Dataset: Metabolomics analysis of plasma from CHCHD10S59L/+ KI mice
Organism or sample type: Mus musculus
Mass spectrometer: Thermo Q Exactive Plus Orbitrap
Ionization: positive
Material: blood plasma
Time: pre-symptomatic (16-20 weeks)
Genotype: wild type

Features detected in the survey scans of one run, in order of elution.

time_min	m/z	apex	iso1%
7.86	686.441	1.6e6	38
7.86	282.120	1.4e6	-
7.86	567.238	8.0e5	33
7.86	744.483	6.0e5	44
7.87	742.408	2.9e5	40
7.88	240.102	4.2e5	21
7.88	770.464	2.5e5	50
7.92	706.465	6.1e5	-
7.92	708.484	3.0e5	42
7.93	691.476	1.5e6	-
7.93	86.061	6.0e5	-
7.94	716.428	1.4e6	42
7.94	718.404	2.6e5	52
7.94	700.455	1.9e6	40
7.94	770.536	6.0e5	53
7.95	702.435	4.9e5	37
7.95	143.082	2.5e5	-
7.95	742.467	2.8e5	54
7.96	846.553	4.0e5	-
7.98	702.472	1.3e6	44
7.98	698.439	7.1e5	38
7.98	714.412	6.7e5	33
7.98	720.483	5.0e5	-
7.98	706.504	4.1e5	-
8.00	690.436	5.1e5	40
8.01	120.102	3.8e5	-
8.03	788.546	6.5e5	54
8.03	744.447	6.4e5	43
8.03	704.487	4.8e5	-
8.03	194.139	1.1e6	11
8.05	74.097	9.5e5	-
8.06	88.076	1.6e6	5
8.06	86.061	8.4e5	8
8.06	664.420	7.9e5	-
8.06	754.408	2.4e5	40
8.06	58.066	8.7e5	-
8.06	313.213	3.2e5	-
8.07	104.077	2.6e5	-
8.07	665.424	3.5e5	-
8.08	58.066	1.3e6	-
8.08	203.082	4.2e5	-
8.08	59.074	3.5e5	-
8.08	678.435	2.8e5	36
8.09	72.082	7.9e5	-
8.10	112.076	6.4e5	-
8.10	61.041	4.4e5	-
8.10	141.959	5.6e5	-
8.11	58.066	1.5e6	-
8.11	106.112	1.3e6	-
8.11	686.440	1.0e6	49
8.11	236.939	2.8e5	-
8.11	674.442	1.8e6	-
8.11	718.468	1.3e6	-
8.12	88.076	1.3e6	-
8.12	120.102	4.5e5	-
8.12	104.079	1.2e6	-
8.12	732.422	2.7e5	-
8.12	675.445	7.5e5	-
8.12	684.424	5.6e5	34
8.12	666.434	3.1e5	37
8.13	719.471	5.4e5	-
8.13	753.542	3.6e5	34
8.13	689.400	1.3e6	-
8.13	74.097	7.9e5	-
8.13	702.411	5.9e5	-
8.13	758.462	5.7e5	37
8.13	772.480	2.8e5	-
8.14	104.080	9.4e5	-
8.14	86.061	6.3e5	-
8.14	104.137	4.9e5	-
8.14	332.190	3.2e5	-
8.15	125.000	3.3e5	-
8.15	700.397	5.1e5	32
8.15	706.503	2.5e5	-
8.16	307.202	5.7e5	17
8.16	706.467	5.3e5	-
8.16	733.486	4.0e5	-
8.16	72.082	7.4e5	-
8.16	690.401	4.2e5	-
8.16	636.462	2.6e5	-
8.17	106.087	1.5e6	-
8.17	83.061	1.1e6	-
8.17	732.483	8.7e5	-
8.17	704.452	7.3e5	-
8.18	73.029	2.5e5	-
8.20	86.061	7.0e5	-
8.20	678.473	9.5e5	39
8.20	714.436	2.7e5	-
8.22	525.191	3.4e5	29
8.23	720.483	4.7e5	-
8.23	677.460	4.1e5	-
8.24	594.415	3.9e5	42
8.25	112.076	5.2e5	-
8.25	721.487	2.5e5	29
8.25	676.457	1.2e6	-
8.26	688.457	2.0e6	43
8.26	746.462	8.7e5	40
8.26	758.572	1.0e6	-
8.26	760.587	6.5e5	-
8.26	296.259	5.7e5	-
